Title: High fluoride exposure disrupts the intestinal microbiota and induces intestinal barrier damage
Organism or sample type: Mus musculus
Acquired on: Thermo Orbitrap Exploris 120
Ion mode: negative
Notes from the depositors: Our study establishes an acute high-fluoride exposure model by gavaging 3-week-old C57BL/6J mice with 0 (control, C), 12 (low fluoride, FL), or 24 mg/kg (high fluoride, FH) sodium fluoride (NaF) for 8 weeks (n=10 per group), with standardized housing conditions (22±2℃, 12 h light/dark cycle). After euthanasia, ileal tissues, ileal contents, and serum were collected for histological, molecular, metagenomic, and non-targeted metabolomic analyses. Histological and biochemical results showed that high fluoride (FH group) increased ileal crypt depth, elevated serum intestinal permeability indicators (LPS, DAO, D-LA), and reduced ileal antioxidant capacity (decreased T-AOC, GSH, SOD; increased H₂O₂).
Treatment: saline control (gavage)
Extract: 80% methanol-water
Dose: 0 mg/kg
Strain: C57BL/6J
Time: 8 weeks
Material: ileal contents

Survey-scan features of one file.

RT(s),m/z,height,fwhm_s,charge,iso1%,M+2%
203,376.9646,5.9e5,2,-,-,-
203,378.9616,5.6e5,2,-,-,-
204,461.2130,2.5e6,2,1,24,5
204,293.0984,1.5e6,2,-,-,-
204,197.8076,1.4e6,3,-,-,-
204,195.8105,1.1e6,3,-,-,-
204,313.0857,9.9e5,3,1,16,-
204,447.2340,9.7e5,2,1,24,-
204,390.9438,8.9e5,2,1,16,92
204,199.8045,8.3e5,2,-,-,-
204,404.1010,6.6e5,2,-,-,-
204,252.0861,6.3e5,3,1,18,-
204,354.9673,5.4e5,2,-,-,-
204,259.1183,3.1e6,3,1,14,-
204,230.9964,1.3e6,4,-,-,-
204,557.1077,1.1e6,3,1,26,-
204,470.2612,6.0e5,2,1,23,-
204,356.1816,5.8e5,2,1,26,-
204,188.0925,5.5e5,2,-,-,-
204,334.0957,5.5e5,3,-,-,-
204,294.1011,2.9e6,3,1,11,5
204,539.2488,2.7e6,2,1,29,-
205,239.9967,1.6e6,4,-,-,-
205,213.0764,6.7e5,3,-,-,-
205,591.1135,6.7e5,2,1,37,-
205,534.1608,3.2e6,1,1,28,-
205,203.0921,1.6e6,2,1,10,-
205,308.0772,1.4e6,2,1,15,-
205,300.1347,8.9e5,2,1,15,-
205,402.1331,6.7e5,2,1,20,-
205,215.0921,5.7e5,5,-,-,-
205,270.0978,3.5e6,2,1,13,-
205,520.1816,2.3e6,2,1,23,5
206,527.1794,1.2e6,4,1,20,-
206,577.0648,9.1e5,2,1,26,-
206,574.1560,6.6e5,2,1,25,-
206,325.0719,5.9e5,2,-,-,-
206,402.9748,5.8e5,3,-,-,-
206,411.0743,4.3e6,3,1,22,4
206,612.1568,3.4e6,2,1,30,8
206,349.0555,3.4e6,4,1,24,-
206,469.0768,2.8e6,3,1,24,3
206,421.1356,1.7e6,2,1,26,-
206,643.0849,1.3e6,2,1,38,40
206,395.2066,5.2e5,5,-,-,-
206,371.0375,8.5e5,3,1,20,-
206,701.0806,1.9e6,3,1,36,15
206,350.1268,1.2e6,3,-,-,-
206,549.0699,1.1e6,3,1,33,-
206,220.0608,7.4e5,2,-,-,-
206,345.1179,6.2e5,3,-,-,-
207,537.2669,8.1e5,2,1,36,-
207,461.1660,1.1e6,2,1,22,-
207,261.1339,6.5e5,3,1,18,-
207,463.0863,6.2e5,3,1,25,-
208,687.0649,4.5e6,3,1,36,12
208,261.0876,2.0e6,3,1,16,-
208,485.2244,1.4e6,2,1,29,-
208,255.0869,1.3e6,3,1,12,-
208,279.1014,7.6e5,3,1,12,-
208,564.2080,5.9e5,2,1,37,-
208,228.1237,5.4e5,3,-,-,-
208,351.0682,1.4e6,2,1,15,-
208,217.1077,1.1e6,2,1,15,-
208,320.1165,8.1e5,2,1,16,-
208,681.1844,6.3e5,8,-,-,-
208,578.1872,5.5e5,2,-,-,-
208,411.0021,5.7e5,3,-,-,-
208,812.0788,5.3e5,3,1,33,-
208,416.0584,1.4e6,4,1,20,9
208,788.2061,6.7e5,2,1,43,-
208,148.0401,5.5e5,2,-,-,-
208,708.2493,5.4e5,2,-,-,-
209,516.0597,2.2e6,2,1,33,-
209,241.1188,1.2e6,2,1,14,-
209,559.2249,1.2e6,2,1,27,-
209,287.1240,6.7e5,2,-,-,-
209,487.1381,6.2e5,2,1,24,-
209,187.8606,5.9e5,4,-,-,-
209,617.2012,1.4e6,2,1,29,-
209,471.1439,5.7e5,2,1,27,-
209,179.0346,5.1e5,2,-,-,-
209,253.0171,5.1e5,3,-,-,-
209,286.1290,1.7e6,2,1,13,-
209,213.0764,8.4e5,2,-,-,-
209,243.1709,6.0e5,2,-,-,-
210,289.0746,1.1e6,3,1,15,-
210,304.0853,8.3e5,6,-,-,-
210,387.1226,8.0e5,2,-,-,-
210,703.1534,6.4e5,2,1,39,27
210,641.0743,3.9e6,3,1,32,13
210,532.1485,2.0e6,2,1,30,-
210,317.0296,1.6e6,3,1,17,-
210,259.0752,1.0e6,2,1,13,9
210,470.0682,8.7e5,2,1,21,-
210,382.1347,6.5e5,2,1,16,-
210,302.0697,6.0e5,3,-,-,-
210,409.0589,5.9e5,3,1,26,-
210,321.1549,2.4e6,5,1,17,-
210,197.8075,1.3e6,2,-,-,-
210,162.8387,1.2e6,4,-,-,-
210,160.8416,1.2e6,4,-,-,-
210,318.1009,8.4e5,3,1,17,-
210,199.8047,6.8e5,3,-,-,-
210,543.1497,6.4e5,2,1,24,-
210,195.8105,1.1e6,3,-,-,-
210,511.1384,5.5e5,3,1,20,-
210,288.0905,5.1e5,3,-,-,-
211,165.0189,1.6e6,8,1,11,-
211,220.0647,5.4e5,9,-,-,-
211,228.1237,1.4e6,2,1,13,-
211,215.5356,9.0e5,8,-,-,-
211,839.3766,8.0e5,2,2,80,-
211,273.0908,6.3e5,2,-,-,-
211,351.1470,5.7e5,3,-,-,-
211,469.0803,5.6e5,4,-,-,-
211,541.1585,5.6e5,4,-,-,-
211,334.1320,5.6e5,6,-,-,-
211,467.1550,5.0e5,3,1,26,-
211,580.2240,1.1e6,2,1,26,11
211,278.1061,8.1e5,3,-,-,-
211,402.0055,6.5e5,3,1,17,-
211,440.2508,5.7e5,3,1,24,-
212,332.0802,4.0e6,3,1,16,5
212,350.1268,1.8e6,4,1,16,-
212,879.1303,1.4e6,2,1,47,20
212,437.1443,9.7e5,3,1,19,-
212,242.0123,6.1e5,4,-,-,-
212,593.0861,5.7e5,3,1,24,-
212,241.0696,5.5e5,5,2,25,-
212,78.6815,5.0e5,2,-,-,-
212,330.0645,1.1e6,3,1,15,-
212,406.1170,1.0e6,3,1,18,-
212,633.1638,7.2e5,8,-,-,-
212,447.1542,1.3e6,2,1,17,-
212,306.1010,2.6e6,3,1,12,-
212,541.2642,1.1e6,3,1,34,-
212,517.1001,5.5e5,3,1,28,-
213,203.0921,1.8e6,2,1,11,-
213,893.1478,1.1e6,2,1,39,25
213,549.2181,7.1e5,2,1,34,-
213,368.0153,5.1e5,5,-,-,-
213,241.1188,2.2e6,2,1,10,-
213,216.1237,1.1e6,3,1,12,-
213,310.0561,5.4e5,2,-,-,-
213,482.1691,7.2e5,3,1,27,-
213,655.0898,5.4e5,3,1,37,-
213,331.1180,1.3e6,2,1,17,10
213,290.1061,7.8e5,6,1,14,-
213,301.1396,7.5e5,2,-,-,-
213,258.1342,6.6e5,3,-,-,-
213,272.1498,5.8e5,3,-,-,-
213,372.1477,5.0e5,2,1,22,-
214,365.0803,3.3e6,3,1,18,4
214,215.0921,3.6e6,5,1,12,-
214,408.1688,1.6e6,3,1,20,69
214,416.1916,1.3e6,2,1,21,-
214,239.0379,5.1e5,3,-,-,-
214,287.0225,3.8e6,4,1,13,4
214,367.0119,3.1e6,5,-,-,-
214,319.0453,1.3e6,2,1,19,-
214,283.9864,5.1e5,12,-,-,-
215,160.0400,3.4e6,2,-,-,-
215,515.1915,1.5e6,3,1,32,-
215,363.1801,1.3e6,2,1,21,-
215,259.1182,9.5e5,3,1,16,-
215,380.9913,8.1e5,4,-,-,-
215,236.0594,8.1e5,4,1,13,-
215,153.0190,7.7e5,3,-,-,-
215,363.1079,5.0e5,4,1,18,-
215,435.1402,1.9e6,2,1,26,-
215,359.1927,1.0e6,2,1,17,-
215,362.1269,9.9e5,2,-,-,-
215,129.0555,2.7e6,5,-,-,-
215,287.1858,1.9e6,2,1,18,-
215,112.9854,6.5e5,90,-,-,-
215,321.0939,5.9e5,2,-,-,-
215,418.2073,3.8e6,2,1,23,4
215,242.1029,1.7e6,3,1,12,-
215,403.1599,7.1e5,3,-,-,-
215,292.1218,6.9e5,9,1,19,-
215,328.1217,6.4e5,3,1,17,-
215,537.2332,5.7e5,2,1,34,-
216,438.0969,2.7e6,3,1,20,-
216,427.2330,1.4e6,3,-,-,-
216,291.0650,1.4e6,3,1,10,-
216,385.0231,1.3e6,4,1,17,-
216,411.2015,8.7e5,2,1,27,-
216,477.1760,7.3e5,2,1,29,-
216,409.2222,7.3e5,3,1,24,-
216,336.0718,5.4e5,3,1,24,-
216,323.0799,2.0e6,3,1,14,-
216,393.1909,9.8e5,2,1,22,-
216,212.0924,7.7e5,2,-,-,-
216,391.1533,7.3e5,4,1,18,-
216,317.0660,3.0e6,2,1,17,-
216,421.1829,1.2e6,2,1,30,-
216,369.0280,6.4e5,4,-,-,-
217,213.0764,3.4e6,2,1,12,-
217,243.1233,2.6e6,2,1,14,-
